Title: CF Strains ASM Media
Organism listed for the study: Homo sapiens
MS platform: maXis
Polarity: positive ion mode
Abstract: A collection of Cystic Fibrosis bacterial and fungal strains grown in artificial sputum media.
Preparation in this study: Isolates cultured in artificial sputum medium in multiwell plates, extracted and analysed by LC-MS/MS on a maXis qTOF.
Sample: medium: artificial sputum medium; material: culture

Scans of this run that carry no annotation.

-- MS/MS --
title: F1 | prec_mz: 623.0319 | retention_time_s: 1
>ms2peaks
331.9555; 21% / 393.9698; 25% / 413.9840; 20% / 455.9867; 34%
475.9925; 32% / 477.9873; 32% / 540.0083; 75% / 541.0090; 15%
558.0182; 32% / 623.0322; 100%

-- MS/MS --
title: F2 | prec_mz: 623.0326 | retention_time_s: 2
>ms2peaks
331.9541; 26% / 351.9643; 17% / 393.9751; 21% / 415.9719; 14%
455.9869; 16% / 475.9961; 20% / 477.9878; 31% / 540.0082; 93%
558.0194; 30% / 623.0314; 100%

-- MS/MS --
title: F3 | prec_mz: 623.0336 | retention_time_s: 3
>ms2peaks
331.9588; 17% / 354.9336; 16% / 393.9724; 21% / 413.9743; 13%
455.9879; 15% / 475.9962; 21% / 477.9917; 35% / 540.0070; 86%
558.0160; 49% / 623.0334; 100%

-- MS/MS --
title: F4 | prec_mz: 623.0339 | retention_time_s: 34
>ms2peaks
331.9572; 13% / 353.9543; 12% / 393.9684; 24% / 415.9680; 17%
455.9879; 17% / 475.9935; 15% / 477.9922; 49% / 540.0090; 63%
558.0261; 19% / 623.0345; 100%

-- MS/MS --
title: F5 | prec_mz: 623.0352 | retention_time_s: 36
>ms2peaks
351.9561; 10% / 393.9702; 12% / 413.9810; 12% / 415.9675; 11%
455.9911; 13% / 475.9904; 20% / 477.9901; 16% / 540.0061; 57%
558.0245; 25% / 623.0303; 100%

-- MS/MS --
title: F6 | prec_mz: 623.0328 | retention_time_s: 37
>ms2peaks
290.9283; 11% / 291.9447; 12% / 393.9713; 11% / 415.9784; 12%
455.9849; 25% / 475.9948; 24% / 477.9935; 28% / 540.0063; 100%
558.0172; 34% / 623.0321; 69%

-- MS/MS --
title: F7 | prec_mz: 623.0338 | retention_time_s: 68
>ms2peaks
331.9560; 12% / 353.9585; 11% / 393.9710; 22% / 415.9717; 14%
455.9869; 40% / 477.9918; 32% / 540.0119; 78% / 541.0048; 14%
558.0201; 14% / 623.0343; 100%

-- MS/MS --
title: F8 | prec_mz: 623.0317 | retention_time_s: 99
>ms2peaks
393.9735; 36% / 413.9764; 25% / 415.9766; 28% / 455.9933; 20%
475.9994; 25% / 477.9927; 47% / 540.0081; 100% / 541.0183; 26%
558.0225; 46% / 623.0322; 91%

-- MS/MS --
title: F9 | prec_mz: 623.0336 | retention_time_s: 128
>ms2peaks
331.9525; 16% / 371.9677; 14% / 393.9721; 27% / 415.9740; 23%
455.9906; 24% / 475.9924; 33% / 477.9942; 32% / 540.0068; 93%
558.0149; 25% / 623.0330; 100%

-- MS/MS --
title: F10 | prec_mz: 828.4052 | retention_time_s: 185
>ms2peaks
148.0606; 14% / 334.1994; 12% / 341.2239; 17% / 372.2018; 15%
488.2010; 100% / 489.2049; 25% / 490.2133; 18% / 587.2780; 17%
673.4276; 13% / 828.4095; 20%

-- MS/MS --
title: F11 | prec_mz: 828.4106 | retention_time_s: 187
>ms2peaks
242.1492; 17% / 342.1404; 6% / 342.2123; 8% / 471.1761; 8%
488.1986; 100% / 489.2048; 22% / 587.2685; 18% / 588.2696; 6%
588.3043; 7% / 828.4115; 16%

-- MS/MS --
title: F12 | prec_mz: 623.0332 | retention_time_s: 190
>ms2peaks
291.9431; 11% / 292.9260; 11% / 393.9713; 17% / 413.9768; 14%
455.9838; 22% / 475.9971; 14% / 477.9890; 19% / 540.0087; 73%
558.0187; 29% / 623.0342; 100%

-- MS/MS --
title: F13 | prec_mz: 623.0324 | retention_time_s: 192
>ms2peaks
269.9340; 15% / 393.9775; 42% / 413.9780; 24% / 475.9885; 24%
477.9914; 26% / 496.0300; 16% / 540.0089; 74% / 541.0125; 22%
558.0274; 50% / 623.0311; 100%

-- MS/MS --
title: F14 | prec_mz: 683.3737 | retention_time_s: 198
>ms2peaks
155.0828; 63% / 216.1005; 97% / 226.1572; 53% / 254.1509; 81%
315.1652; 24% / 325.2239; 49% / 369.2142; 100% / 452.2204; 34%
569.3101; 30% / 622.0416; 30%

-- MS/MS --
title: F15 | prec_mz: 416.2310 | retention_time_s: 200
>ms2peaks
99.0446; 34% / 102.0909; 34% / 110.0771; 19% / 123.1200; 48%
145.0525; 19% / 159.0678; 78% / 202.1115; 56% / 203.1143; 28%
216.1258; 100% / 416.2323; 32%

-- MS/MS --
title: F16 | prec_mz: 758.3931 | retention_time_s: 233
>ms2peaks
185.1644; 22% / 213.0879; 83% / 229.1207; 22% / 298.1432; 22%
316.1455; 20% / 326.1727; 22% / 327.1774; 26% / 344.1789; 22%
443.2495; 100% / 444.2596; 19%

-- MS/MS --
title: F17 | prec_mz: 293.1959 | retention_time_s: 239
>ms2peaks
138.1295; 19% / 145.0502; 14% / 149.1034; 13% / 194.0871; 46%
205.1351; 13% / 212.0974; 43% / 230.1075; 100% / 248.1180; 39%
249.1258; 16% / 257.1180; 16%

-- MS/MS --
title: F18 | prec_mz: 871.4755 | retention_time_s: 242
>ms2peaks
213.0907; 15% / 253.0971; 16% / 298.1395; 18% / 326.1732; 38%
443.2500; 64% / 444.2538; 43% / 641.3167; 16% / 644.0363; 19%
754.4214; 24% / 871.4764; 100%

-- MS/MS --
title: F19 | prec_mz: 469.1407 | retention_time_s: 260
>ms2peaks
98.0960; 9% / 109.0678; 10% / 121.0252; 14% / 156.1403; 11%
211.0882; 9% / 246.0671; 100% / 247.0656; 21% / 340.0426; 9%
379.0670; 9% / 451.2182; 9%

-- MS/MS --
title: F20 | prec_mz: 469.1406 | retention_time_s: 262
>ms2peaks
127.0489; 10% / 130.0827; 10% / 154.1571; 9% / 167.0785; 9%
183.0203; 9% / 246.0656; 100% / 247.0673; 13% / 247.1495; 9%
248.0646; 12% / 250.1555; 9%

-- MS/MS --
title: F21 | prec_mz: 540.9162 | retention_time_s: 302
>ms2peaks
210.0683; 36% / 352.9508; 75% / 353.9517; 25% / 354.9487; 85%
355.9474; 49% / 379.0341; 94% / 380.0377; 44% / 381.0336; 100%
382.0345; 29% / 540.9156; 50%

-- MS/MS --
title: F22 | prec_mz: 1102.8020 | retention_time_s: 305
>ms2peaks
270.8321; 14% / 310.2039; 14% / 436.3525; 17% / 502.9587; 14%
540.9179; 29% / 560.8975; 27% / 562.8972; 100% / 564.9026; 21%
565.8968; 17% / 586.4575; 15%

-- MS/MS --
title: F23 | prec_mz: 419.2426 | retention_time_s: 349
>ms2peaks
98.0586; 12% / 123.0608; 13% / 159.0549; 13% / 252.0867; 21%
279.1353; 13% / 307.1270; 13% / 321.0168; 14% / 326.2809; 13%
390.1458; 12% / 419.2422; 100%

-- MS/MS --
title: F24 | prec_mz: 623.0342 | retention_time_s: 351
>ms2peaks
282.2796; 25% / 315.1565; 37% / 331.1346; 21% / 415.9773; 22%
455.9883; 25% / 477.9959; 40% / 478.9801; 23% / 540.0081; 89%
558.0150; 48% / 623.0336; 100%

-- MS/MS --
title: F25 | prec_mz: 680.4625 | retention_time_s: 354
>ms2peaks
206.8927; 27% / 267.1677; 25% / 301.1748; 27% / 320.9885; 29%
324.2161; 24% / 390.2529; 25% / 421.5158; 31% / 500.1943; 30%
622.9391; 31% / 680.4636; 100%

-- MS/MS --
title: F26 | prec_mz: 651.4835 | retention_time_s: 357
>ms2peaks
169.2126; 3% / 319.2241; 5% / 327.1433; 2% / 335.1811; 3%
335.2200; 11% / 336.2205; 2% / 337.2371; 100% / 338.2391; 20%
339.2417; 6% / 340.1672; 3%

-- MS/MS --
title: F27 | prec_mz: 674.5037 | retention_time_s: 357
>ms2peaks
191.1026; 14% / 319.1924; 18% / 337.2389; 22% / 341.2085; 44%
342.2081; 23% / 357.2204; 13% / 359.2148; 100% / 363.2653; 15%
528.0967; 14% / 531.0015; 12%

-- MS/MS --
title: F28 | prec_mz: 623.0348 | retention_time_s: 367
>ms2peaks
331.9536; 25% / 411.9916; 25% / 415.9817; 26% / 437.1925; 27%
455.9861; 27% / 475.9961; 43% / 478.9892; 23% / 540.0067; 79%
558.0245; 22% / 623.0340; 100%

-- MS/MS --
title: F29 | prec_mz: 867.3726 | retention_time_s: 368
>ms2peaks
172.9854; 12% / 181.0835; 12% / 362.1533; 12% / 437.1980; 24%
438.1995; 17% / 453.1714; 100% / 454.1722; 49% / 454.2589; 20%
455.1685; 23% / 728.1492; 12%

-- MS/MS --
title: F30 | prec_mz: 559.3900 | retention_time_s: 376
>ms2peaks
268.0620; 4% / 270.1868; 6% / 272.2027; 100% / 273.2079; 20%
274.2049; 5% / 287.9115; 4% / 288.1437; 4% / 288.1976; 64%
289.2004; 19% / 403.1630; 4%

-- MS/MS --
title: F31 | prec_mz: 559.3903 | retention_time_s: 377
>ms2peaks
245.1719; 6% / 272.2009; 93% / 273.2045; 25% / 274.2055; 7%
275.2104; 6% / 287.1631; 5% / 288.1977; 100% / 289.1992; 20%
290.2049; 5% / 306.1594; 5%

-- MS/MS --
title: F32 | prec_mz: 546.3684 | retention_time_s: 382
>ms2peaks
83.9728; 29% / 184.0786; 24% / 231.1267; 27% / 272.2022; 47%
273.2082; 36% / 274.2056; 45% / 302.1691; 25% / 337.1083; 74%
390.1421; 27% / 546.3722; 100%

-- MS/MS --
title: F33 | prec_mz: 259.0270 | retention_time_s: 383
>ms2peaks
112.9987; 36% / 131.0020; 43% / 146.0646; 25% / 158.0715; 24%
175.0656; 100% / 184.9897; 24% / 188.0674; 27% / 189.0774; 24%
195.1192; 26% / 224.0527; 25%

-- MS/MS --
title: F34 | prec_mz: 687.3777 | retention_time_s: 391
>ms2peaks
273.2416; 10% / 282.2806; 12% / 323.1606; 21% / 335.1571; 39%
336.1572; 15% / 353.1636; 22% / 409.1921; 100% / 410.1954; 30%
411.2054; 9% / 413.2658; 18%

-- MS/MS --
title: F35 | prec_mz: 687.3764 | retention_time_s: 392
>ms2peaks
282.2775; 9% / 335.1524; 39% / 353.1638; 26% / 354.1088; 12%
358.1691; 12% / 409.1916; 100% / 409.2344; 9% / 409.3575; 8%
410.1942; 30% / 595.3314; 10%

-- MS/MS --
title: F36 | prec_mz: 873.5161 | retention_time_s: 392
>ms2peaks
282.2861; 9% / 335.1517; 19% / 353.1650; 26% / 539.2731; 13%
540.2772; 12% / 592.8862; 8% / 595.3287; 100% / 596.3368; 51%
597.3394; 23% / 689.6415; 17%

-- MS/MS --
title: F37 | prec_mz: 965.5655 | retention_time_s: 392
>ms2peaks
50.0639; 7% / 268.8463; 6% / 335.1567; 8% / 409.1897; 100%
410.1941; 62% / 411.1947; 23% / 471.3375; 6% / 595.3300; 20%
596.3370; 9% / 688.3826; 11%

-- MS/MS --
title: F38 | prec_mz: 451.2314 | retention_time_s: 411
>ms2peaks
80.9492; 16% / 85.0858; 18% / 133.0672; 23% / 168.9799; 13%
202.1056; 14% / 223.1014; 13% / 273.0874; 18% / 341.2018; 14%
442.3650; 15% / 451.2309; 100%

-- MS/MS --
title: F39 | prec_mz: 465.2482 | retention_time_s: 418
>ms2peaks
184.0812; 14% / 192.9674; 12% / 209.0812; 11% / 331.2150; 11%
353.1985; 11% / 385.2767; 11% / 393.3760; 11% / 394.1452; 11%
419.1802; 12% / 465.2471; 100%

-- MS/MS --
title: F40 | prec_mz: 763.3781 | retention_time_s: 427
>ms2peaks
105.1120; 21% / 184.0779; 73% / 186.0782; 17% / 326.9884; 16%
365.1331; 20% / 421.2324; 100% / 421.3165; 17% / 422.2359; 25%
423.2373; 20% / 763.3719; 22%

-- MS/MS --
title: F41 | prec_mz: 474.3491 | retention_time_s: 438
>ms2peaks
99.0897; 100% / 108.0894; 90% / 115.0774; 76% / 157.1270; 88%
175.1382; 76% / 177.0854; 89% / 362.1960; 92% / 375.1526; 78%
382.2276; 81% / 437.2956; 80%

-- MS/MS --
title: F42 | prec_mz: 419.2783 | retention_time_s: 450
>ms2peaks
155.0838; 9% / 159.1201; 8% / 166.1187; 8% / 184.0758; 8%
184.0974; 10% / 263.0699; 8% / 308.1416; 9% / 333.1751; 14%
365.9122; 9% / 419.2777; 100%

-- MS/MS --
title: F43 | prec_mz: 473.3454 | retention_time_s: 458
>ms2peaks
82.9830; 8% / 98.1021; 7% / 131.0925; 9% / 137.1502; 8%
139.0783; 8% / 140.0780; 8% / 190.0573; 7% / 213.0758; 12%
350.1424; 7% / 473.3491; 100%

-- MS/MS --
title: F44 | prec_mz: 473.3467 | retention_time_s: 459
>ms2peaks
89.0608; 6% / 104.0896; 7% / 133.1010; 7% / 139.1244; 6%
160.1149; 7% / 175.0126; 7% / 177.0566; 13% / 189.1130; 7%
250.1102; 7% / 473.3467; 100%

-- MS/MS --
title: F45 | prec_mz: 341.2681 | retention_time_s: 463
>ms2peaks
123.0850; 10% / 146.0620; 11% / 159.0722; 34% / 160.1170; 10%
172.0755; 25% / 207.1756; 10% / 214.1285; 10% / 242.1567; 18%
256.1675; 10% / 341.2674; 100%

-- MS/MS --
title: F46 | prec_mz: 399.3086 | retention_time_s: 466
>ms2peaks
98.9304; 16% / 105.0732; 13% / 113.0371; 15% / 151.0455; 13%
184.0701; 16% / 286.1294; 17% / 306.2772; 14% / 345.1895; 15%
397.2427; 15% / 399.3076; 100%

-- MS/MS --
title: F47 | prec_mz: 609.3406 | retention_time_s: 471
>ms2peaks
185.0804; 13% / 207.1012; 15% / 271.1657; 13% / 310.1302; 13%
376.2467; 30% / 425.4014; 14% / 464.0256; 14% / 550.1715; 15%
554.3291; 14% / 609.3416; 100%

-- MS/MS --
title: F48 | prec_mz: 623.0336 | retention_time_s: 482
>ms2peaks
126.0535; 35% / 267.1949; 27% / 268.1982; 29% / 289.9425; 34%
377.2326; 100% / 455.9820; 52% / 477.9946; 58% / 540.0075; 87%
541.0032; 40% / 623.0304; 98%

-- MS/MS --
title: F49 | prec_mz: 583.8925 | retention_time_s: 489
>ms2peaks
99.0928; 46% / 233.1760; 64% / 255.1569; 58% / 296.1213; 46%
331.2046; 85% / 389.2559; 85% / 447.2919; 93% / 448.2967; 55%
505.3422; 56% / 583.8962; 100%

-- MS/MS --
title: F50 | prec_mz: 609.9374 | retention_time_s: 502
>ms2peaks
108.0881; 99% / 175.1293; 61% / 186.1237; 100% / 233.1816; 99%
313.1964; 64% / 354.2663; 67% / 411.1440; 68% / 447.3004; 79%
505.3446; 97% / 608.3659; 85%

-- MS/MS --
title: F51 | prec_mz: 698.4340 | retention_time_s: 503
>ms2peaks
312.1465; 16% / 337.1324; 14% / 361.2952; 17% / 367.1945; 14%
367.2412; 19% / 369.2107; 25% / 421.2684; 15% / 638.4215; 24%
640.4247; 16% / 698.4366; 100%

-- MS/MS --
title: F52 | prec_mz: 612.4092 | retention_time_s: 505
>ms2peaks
157.1052; 14% / 157.1235; 13% / 175.1361; 18% / 186.1283; 24%
233.1690; 13% / 302.7154; 12% / 331.2155; 11% / 389.2516; 24%
505.3361; 12% / 612.4006; 100%

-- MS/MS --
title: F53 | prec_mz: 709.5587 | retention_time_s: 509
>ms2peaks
351.2456; 8% / 353.2674; 88% / 354.2698; 21% / 375.2141; 5%
379.2834; 100% / 380.2859; 20% / 480.3051; 6% / 647.4106; 7%
707.3885; 7% / 707.4879; 6%

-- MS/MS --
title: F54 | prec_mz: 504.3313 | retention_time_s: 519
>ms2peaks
179.0691; 23% / 181.1247; 32% / 197.0846; 14% / 198.0881; 14%
208.1337; 27% / 236.1300; 31% / 392.2090; 33% / 393.2082; 16%
448.2601; 14% / 504.3300; 100%

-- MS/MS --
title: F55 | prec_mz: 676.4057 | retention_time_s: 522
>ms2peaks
260.1657; 33% / 267.1205; 15% / 306.1727; 31% / 307.1754; 25%
336.1816; 13% / 556.3610; 14% / 581.2441; 15% / 616.3826; 32%
618.3922; 25% / 676.4028; 100%

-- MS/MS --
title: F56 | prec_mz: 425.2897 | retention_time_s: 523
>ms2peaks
102.0611; 11% / 123.1226; 12% / 135.1205; 11% / 139.1124; 11%
149.0296; 9% / 153.0728; 12% / 184.0791; 9% / 296.2993; 9%
423.2751; 19% / 425.2870; 100%

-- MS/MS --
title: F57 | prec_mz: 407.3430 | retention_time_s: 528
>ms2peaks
124.9994; 12% / 130.0778; 7% / 184.0748; 30% / 195.1048; 8%
211.0012; 7% / 219.1254; 9% / 220.2775; 7% / 317.2202; 7%
405.3753; 7% / 407.3430; 100%

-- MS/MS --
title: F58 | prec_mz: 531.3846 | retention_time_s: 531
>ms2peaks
151.0407; 9% / 177.0892; 100% / 178.0918; 25% / 193.1216; 24%
211.0612; 10% / 213.0763; 13% / 221.1152; 12% / 227.0971; 13%
281.1750; 31% / 309.2055; 17%

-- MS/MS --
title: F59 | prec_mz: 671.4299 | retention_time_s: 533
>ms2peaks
233.1828; 26% / 332.1830; 75% / 333.1921; 38% / 361.2156; 100%
388.2513; 24% / 416.2713; 26% / 421.2584; 28% / 507.3067; 29%
563.3752; 28% / 671.4264; 51%

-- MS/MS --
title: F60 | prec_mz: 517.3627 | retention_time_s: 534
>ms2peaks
121.0703; 14% / 149.0636; 17% / 213.0715; 16% / 247.1034; 13%
304.1513; 12% / 304.1753; 13% / 405.2390; 25% / 515.3241; 14%
515.3884; 47% / 517.3632; 100%

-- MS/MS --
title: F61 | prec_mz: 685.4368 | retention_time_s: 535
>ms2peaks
153.1271; 14% / 234.1101; 13% / 280.1539; 14% / 363.1644; 15%
435.2861; 37% / 443.2480; 13% / 495.2986; 14% / 607.4304; 49%
629.4157; 36% / 685.4344; 100%

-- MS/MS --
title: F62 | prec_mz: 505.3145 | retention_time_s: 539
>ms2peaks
205.1712; 16% / 237.1132; 85% / 238.1185; 34% / 333.2215; 11%
373.1984; 11% / 393.1903; 14% / 502.3068; 15% / 503.3259; 12%
503.3601; 11% / 505.3138; 100%

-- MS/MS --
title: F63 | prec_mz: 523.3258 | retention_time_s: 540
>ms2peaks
164.1083; 13% / 175.0752; 12% / 192.1371; 16% / 218.1144; 14%
246.1134; 17% / 264.1272; 35% / 412.2041; 13% / 520.3153; 18%
521.3123; 18% / 523.3253; 100%

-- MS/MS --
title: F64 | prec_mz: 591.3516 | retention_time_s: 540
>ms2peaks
235.1343; 30% / 236.1394; 12% / 245.1152; 14% / 263.1287; 28%
281.1398; 36% / 310.3106; 13% / 331.2038; 13% / 479.2201; 14%
531.3365; 23% / 591.3511; 100%

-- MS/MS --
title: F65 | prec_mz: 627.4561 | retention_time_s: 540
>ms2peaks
216.1408; 19% / 234.1490; 33% / 244.1376; 31% / 280.1555; 31%
290.1403; 31% / 308.1525; 100% / 309.1549; 43% / 421.2564; 63%
463.3058; 51% / 464.3026; 25%

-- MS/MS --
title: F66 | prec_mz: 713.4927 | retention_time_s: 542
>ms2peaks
306.1732; 26% / 332.1492; 27% / 334.1642; 100% / 335.1690; 31%
352.1775; 55% / 394.1921; 24% / 445.2818; 18% / 575.4993; 21%
655.4288; 28% / 656.4367; 19%

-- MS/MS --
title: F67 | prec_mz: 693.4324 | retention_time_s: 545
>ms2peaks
267.1248; 13% / 314.1614; 9% / 334.1675; 19% / 406.2249; 9%
410.2020; 11% / 447.2959; 9% / 689.4381; 9% / 690.4315; 24%
691.4343; 17% / 693.4320; 100%

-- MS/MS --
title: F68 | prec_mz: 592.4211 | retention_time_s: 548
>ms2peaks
190.1238; 53% / 235.1346; 48% / 245.1195; 44% / 263.1302; 48%
286.1458; 71% / 304.1570; 59% / 322.1666; 100% / 350.1586; 75%
351.1660; 43% / 480.2934; 45%

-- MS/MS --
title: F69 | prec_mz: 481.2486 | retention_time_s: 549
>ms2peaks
83.0879; 19% / 105.0712; 20% / 117.0755; 18% / 131.0855; 18%
174.1427; 16% / 349.1824; 16% / 367.2284; 19% / 425.1867; 19%
479.3261; 17% / 481.2491; 100%

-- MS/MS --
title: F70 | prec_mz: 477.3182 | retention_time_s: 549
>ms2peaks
155.0886; 18% / 159.0830; 19% / 292.0804; 21% / 347.1423; 38%
363.1808; 19% / 365.1978; 23% / 403.2017; 100% / 404.2091; 19%
459.2740; 18% / 477.3220; 35%

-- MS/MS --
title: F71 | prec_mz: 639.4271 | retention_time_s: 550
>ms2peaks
219.1769; 100% / 220.1806; 16% / 250.1267; 21% / 254.1068; 18%
264.2682; 27% / 320.1481; 17% / 576.3885; 17% / 583.3593; 21%
636.4094; 35% / 637.3987; 35%

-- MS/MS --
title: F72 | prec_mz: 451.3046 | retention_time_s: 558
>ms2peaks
82.0312; 15% / 105.0834; 19% / 193.0573; 16% / 309.3042; 15%
327.0888; 13% / 339.1791; 34% / 405.3305; 18% / 433.3212; 19%
449.2839; 23% / 451.3024; 100%

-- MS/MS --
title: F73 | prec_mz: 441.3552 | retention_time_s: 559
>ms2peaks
120.0799; 12% / 120.1060; 14% / 149.1337; 18% / 163.1140; 13%
225.1127; 17% / 269.3061; 12% / 295.1742; 12% / 328.2051; 12%
328.3087; 12% / 441.3536; 100%

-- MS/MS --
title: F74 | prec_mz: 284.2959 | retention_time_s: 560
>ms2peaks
94.9227; 14% / 143.0768; 15% / 146.0600; 25% / 175.0097; 15%
175.0648; 38% / 175.0935; 16% / 186.0556; 100% / 188.0720; 40%
228.8957; 21% / 284.2978; 57%

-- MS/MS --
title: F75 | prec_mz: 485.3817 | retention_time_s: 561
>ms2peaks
82.9610; 10% / 93.0743; 10% / 119.0799; 9% / 198.0367; 9%
199.1657; 11% / 309.2657; 9% / 326.2911; 10% / 326.3306; 10%
412.3338; 10% / 485.3846; 100%

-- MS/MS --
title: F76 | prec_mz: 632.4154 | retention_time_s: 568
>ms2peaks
266.1418; 14% / 293.1742; 22% / 294.1755; 12% / 308.1501; 14%
460.2675; 10% / 520.2903; 9% / 572.3934; 31% / 573.3957; 14%
630.4017; 15% / 632.4149; 100%

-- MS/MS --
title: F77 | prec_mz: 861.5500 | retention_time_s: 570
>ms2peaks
415.1746; 91% / 416.1778; 35% / 471.2387; 86% / 472.2367; 33%
527.3009; 100% / 528.3050; 31% / 564.2175; 32% / 581.2347; 52%
619.2979; 41% / 637.3051; 32%

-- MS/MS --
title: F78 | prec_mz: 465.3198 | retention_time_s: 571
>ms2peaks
141.0563; 29% / 173.1108; 10% / 183.0676; 10% / 293.1630; 11%
296.2233; 13% / 351.1782; 20% / 353.1945; 22% / 354.1995; 9%
463.3050; 26% / 465.3181; 100%

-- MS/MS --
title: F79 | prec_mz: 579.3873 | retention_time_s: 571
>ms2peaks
181.0541; 11% / 264.2691; 25% / 355.1319; 8% / 384.2705; 9%
465.2481; 16% / 466.2532; 14% / 467.2609; 19% / 468.2639; 10%
577.3760; 68% / 579.3892; 100%

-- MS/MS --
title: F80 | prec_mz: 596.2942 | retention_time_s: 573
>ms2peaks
238.1101; 18% / 269.1451; 8% / 282.2090; 8% / 288.1608; 8%
310.3091; 14% / 311.3102; 13% / 420.2429; 8% / 479.1729; 11%
498.2749; 10% / 596.2947; 100%

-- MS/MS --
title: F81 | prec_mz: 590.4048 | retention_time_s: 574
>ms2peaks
177.0898; 42% / 249.1157; 9% / 281.1750; 12% / 327.3448; 10%
366.1559; 17% / 414.2946; 10% / 478.2772; 34% / 479.2799; 10%
535.3481; 11% / 590.4022; 100%

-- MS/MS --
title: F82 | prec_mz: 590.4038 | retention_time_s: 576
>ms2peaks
177.0908; 40% / 249.1157; 17% / 279.1805; 18% / 309.3327; 19%
310.3132; 27% / 346.2716; 18% / 353.3539; 20% / 478.2760; 40%
588.3996; 18% / 590.4038; 100%

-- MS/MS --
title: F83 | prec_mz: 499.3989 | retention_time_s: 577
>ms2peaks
153.0090; 12% / 159.1152; 10% / 237.2196; 12% / 241.1887; 14%
358.1661; 12% / 383.3435; 11% / 496.3605; 11% / 496.4314; 11%
497.4049; 13% / 499.3997; 100%

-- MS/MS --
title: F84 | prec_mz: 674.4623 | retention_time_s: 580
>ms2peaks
87.0461; 14% / 293.1736; 27% / 297.1007; 17% / 477.3225; 12%
559.3268; 13% / 562.3356; 16% / 617.4058; 10% / 671.4604; 31%
672.4504; 44% / 674.4628; 100%

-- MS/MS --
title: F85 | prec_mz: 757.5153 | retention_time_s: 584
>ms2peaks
184.0755; 100% / 185.0795; 6% / 186.1284; 5% / 217.1079; 4%
244.1674; 4% / 273.1901; 3% / 362.1646; 4% / 447.2940; 6%
621.4263; 3% / 757.5095; 13%

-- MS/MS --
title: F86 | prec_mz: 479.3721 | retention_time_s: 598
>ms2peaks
99.8680; 13% / 125.0623; 13% / 167.1193; 20% / 236.0597; 18%
237.1141; 26% / 292.1221; 26% / 293.1246; 23% / 348.1814; 32%
476.4284; 15% / 479.3719; 100%

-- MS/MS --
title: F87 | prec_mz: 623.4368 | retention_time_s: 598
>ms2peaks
235.1372; 100% / 263.1245; 48% / 264.2690; 75% / 278.1390; 46%
281.1403; 43% / 398.1789; 45% / 477.9905; 59% / 540.0084; 88%
562.4121; 40% / 623.4360; 46%

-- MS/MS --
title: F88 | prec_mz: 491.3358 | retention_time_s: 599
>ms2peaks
155.0193; 19% / 159.1224; 19% / 194.1370; 22% / 212.0949; 29%
301.9509; 18% / 378.9889; 22% / 379.2137; 46% / 391.3202; 17%
489.4220; 20% / 491.3329; 100%

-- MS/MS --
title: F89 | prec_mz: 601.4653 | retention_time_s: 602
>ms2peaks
198.9807; 5% / 216.1811; 5% / 221.0424; 5% / 296.1998; 7%
358.1730; 5% / 364.2518; 7% / 421.2598; 27% / 492.2745; 5%
494.2999; 4% / 601.4620; 100%

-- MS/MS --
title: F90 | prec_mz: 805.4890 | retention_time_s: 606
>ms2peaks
149.0606; 18% / 184.0753; 28% / 415.1764; 100% / 416.1805; 23%
471.2373; 92% / 472.2422; 21% / 527.3016; 69% / 528.3047; 35%
563.2275; 14% / 581.2392; 20%

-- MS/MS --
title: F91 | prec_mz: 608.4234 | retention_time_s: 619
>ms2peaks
207.0659; 21% / 225.0767; 58% / 433.2554; 31% / 493.2868; 28%
495.2909; 23% / 545.3880; 33% / 547.4010; 25% / 605.4039; 100%
606.4106; 80% / 608.4215; 57%

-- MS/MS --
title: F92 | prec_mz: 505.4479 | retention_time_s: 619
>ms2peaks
141.0607; 13% / 198.0989; 15% / 254.2532; 14% / 281.0969; 44%
393.2257; 100% / 394.2307; 21% / 395.2375; 15% / 449.2896; 17%
457.2769; 14% / 503.2788; 48%

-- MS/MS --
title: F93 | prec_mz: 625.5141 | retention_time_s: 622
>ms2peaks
149.0627; 14% / 221.0494; 15% / 264.1213; 17% / 264.2673; 16%
265.2763; 15% / 455.2004; 16% / 511.2547; 12% / 540.0048; 18%
622.0285; 100% / 623.0303; 30%

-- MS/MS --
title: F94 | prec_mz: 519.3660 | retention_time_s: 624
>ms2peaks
235.1708; 17% / 251.0494; 36% / 307.1102; 61% / 308.1067; 16%
363.1731; 37% / 364.1818; 31% / 407.2405; 41% / 409.2550; 17%
419.2357; 17% / 519.3675; 100%

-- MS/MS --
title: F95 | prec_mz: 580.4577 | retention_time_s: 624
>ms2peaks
183.9814; 16% / 190.1220; 19% / 192.1412; 21% / 220.0979; 19%
262.1142; 20% / 264.1246; 100% / 271.1823; 16% / 280.1160; 16%
282.1394; 19% / 469.2622; 36%

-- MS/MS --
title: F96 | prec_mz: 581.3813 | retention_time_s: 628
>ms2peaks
190.1281; 17% / 235.1177; 16% / 236.1322; 17% / 239.1067; 18%
264.1236; 28% / 282.1390; 18% / 282.2829; 19% / 357.1432; 19%
469.2617; 27% / 581.3822; 100%

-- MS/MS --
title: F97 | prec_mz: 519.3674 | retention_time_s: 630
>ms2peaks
157.1003; 13% / 207.1777; 13% / 251.0466; 12% / 262.1032; 12%
363.2015; 14% / 407.2405; 38% / 408.2631; 19% / 459.3482; 13%
517.3883; 32% / 519.3705; 100%

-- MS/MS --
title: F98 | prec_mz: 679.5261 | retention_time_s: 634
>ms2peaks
279.1381; 47% / 353.2071; 28% / 391.2605; 100% / 392.2617; 80%
409.2731; 29% / 465.3340; 35% / 483.3510; 29% / 521.3948; 31%
595.4636; 32% / 677.4112; 48%

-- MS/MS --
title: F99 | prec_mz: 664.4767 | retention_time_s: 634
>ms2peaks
262.1614; 14% / 264.2711; 47% / 396.2313; 24% / 508.3600; 16%
552.3536; 21% / 630.6157; 14% / 661.4571; 15% / 661.5974; 15%
662.4855; 16% / 664.4759; 100%

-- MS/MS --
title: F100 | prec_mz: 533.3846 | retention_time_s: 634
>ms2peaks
117.0799; 7% / 182.1820; 7% / 266.1740; 9% / 281.2988; 30%
282.2820; 100% / 299.3082; 21% / 378.2979; 23% / 421.2568; 16%
475.3723; 9% / 533.3846; 14%

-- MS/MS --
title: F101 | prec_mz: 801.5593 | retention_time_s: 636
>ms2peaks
87.0461; 18% / 184.0733; 22% / 291.1039; 17% / 293.1044; 16%
311.1139; 31% / 323.1442; 17% / 367.1733; 15% / 408.2552; 16%
742.5764; 17% / 801.5560; 100%

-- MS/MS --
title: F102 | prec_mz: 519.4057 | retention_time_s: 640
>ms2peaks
222.0427; 24% / 223.0457; 18% / 278.1040; 100% / 296.1591; 12%
334.1628; 12% / 390.2273; 38% / 407.2758; 82% / 408.2401; 24%
517.3326; 21% / 519.4035; 78%

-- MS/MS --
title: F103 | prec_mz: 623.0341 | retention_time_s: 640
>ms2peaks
264.2667; 38% / 457.9752; 33% / 475.9963; 61% / 477.9968; 24%
540.0054; 91% / 558.0228; 51% / 619.3774; 30% / 620.3689; 29%
621.4468; 36% / 623.0312; 100%

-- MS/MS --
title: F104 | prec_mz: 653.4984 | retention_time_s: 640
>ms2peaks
95.0855; 10% / 264.2706; 44% / 265.2766; 10% / 280.3057; 10%
366.2733; 11% / 476.8524; 11% / 635.6729; 11% / 651.3520; 11%
651.4663; 14% / 653.4973; 100%

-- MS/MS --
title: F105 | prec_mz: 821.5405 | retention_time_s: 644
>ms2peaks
237.1137; 15% / 266.1111; 14% / 283.1203; 28% / 284.1262; 13%
406.1705; 16% / 648.4075; 18% / 817.5685; 28% / 818.5756; 21%
819.5247; 42% / 821.5430; 100%

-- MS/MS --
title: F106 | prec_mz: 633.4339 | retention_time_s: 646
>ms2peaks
264.2715; 22% / 409.1825; 9% / 521.3090; 33% / 522.3134; 14%
523.3274; 5% / 577.3644; 6% / 631.4084; 6% / 631.5183; 6%
631.5885; 6% / 633.4341; 100%

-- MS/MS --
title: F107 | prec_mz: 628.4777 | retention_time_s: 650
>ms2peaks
151.0763; 23% / 169.0480; 57% / 169.0863; 25% / 195.0667; 65%
221.0461; 39% / 223.0623; 28% / 224.0620; 23% / 239.0574; 100%
241.0712; 85% / 297.1302; 50%

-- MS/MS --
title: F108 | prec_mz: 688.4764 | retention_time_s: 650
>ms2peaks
225.2289; 15% / 341.3058; 14% / 361.2529; 16% / 549.4843; 26%
576.3494; 43% / 619.5355; 27% / 633.4357; 19% / 685.4280; 38%
686.6180; 14% / 688.4763; 100%

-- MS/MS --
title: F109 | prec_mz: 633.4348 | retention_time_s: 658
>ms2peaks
213.1813; 7% / 241.0739; 7% / 264.2700; 23% / 409.1800; 9%
521.3102; 34% / 522.3135; 19% / 523.3273; 14% / 631.4012; 10%
631.4858; 12% / 633.4357; 100%

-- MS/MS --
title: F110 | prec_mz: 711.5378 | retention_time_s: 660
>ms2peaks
82.0744; 19% / 237.1149; 21% / 247.1581; 18% / 279.1613; 18%
312.1529; 19% / 318.1357; 26% / 641.5074; 24% / 642.8806; 19%
647.4176; 24% / 711.5374; 100%

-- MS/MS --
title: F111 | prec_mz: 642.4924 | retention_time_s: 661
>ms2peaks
156.0665; 33% / 184.0661; 25% / 193.0488; 69% / 202.0726; 59%
211.0612; 100% / 229.0742; 76% / 230.0744; 39% / 296.1827; 35%
314.1951; 35% / 640.9124; 22%

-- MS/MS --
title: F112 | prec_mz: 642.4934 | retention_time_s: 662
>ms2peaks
149.0612; 50% / 156.0667; 54% / 184.0629; 53% / 193.0509; 100%
202.0723; 94% / 229.0735; 77% / 268.1877; 50% / 296.1863; 64%
314.1974; 64% / 426.3217; 65%

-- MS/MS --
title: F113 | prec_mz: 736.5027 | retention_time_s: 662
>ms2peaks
184.0738; 47% / 193.0869; 21% / 237.0764; 36% / 239.0929; 88%
257.0999; 47% / 308.1461; 29% / 732.5251; 18% / 733.4904; 39%
734.4968; 39% / 736.5031; 100%

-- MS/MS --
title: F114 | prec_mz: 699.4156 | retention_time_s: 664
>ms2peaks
184.0749; 28% / 186.1257; 6% / 216.1637; 6% / 264.2682; 7%
287.1931; 7% / 629.4896; 9% / 645.3723; 6% / 679.4548; 8%
697.5009; 8% / 699.4144; 100%

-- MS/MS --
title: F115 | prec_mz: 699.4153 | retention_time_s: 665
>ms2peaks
87.0481; 3% / 184.0745; 8% / 264.2671; 2% / 605.5422; 2%
629.4720; 3% / 631.4965; 3% / 644.4797; 2% / 696.4758; 4%
697.5742; 3% / 699.4146; 100%

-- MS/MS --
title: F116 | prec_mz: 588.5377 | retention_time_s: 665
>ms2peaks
111.9240; 35% / 163.1521; 35% / 175.1321; 37% / 197.0659; 42%
219.7644; 31% / 335.2497; 33% / 471.2901; 33% / 480.6793; 38%
485.7568; 31% / 588.5329; 100%

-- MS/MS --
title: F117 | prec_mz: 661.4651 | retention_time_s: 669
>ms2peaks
153.0907; 11% / 295.1936; 13% / 297.2095; 9% / 477.3179; 29%
478.3246; 12% / 549.3374; 11% / 550.3544; 15% / 604.4622; 9%
658.5004; 11% / 661.4656; 100%

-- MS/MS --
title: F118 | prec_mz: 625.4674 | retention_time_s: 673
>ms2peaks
139.0755; 31% / 160.1246; 24% / 179.1386; 22% / 193.0519; 29%
211.0621; 57% / 213.0746; 43% / 214.0801; 22% / 539.9916; 30%
622.0290; 100% / 623.0297; 32%
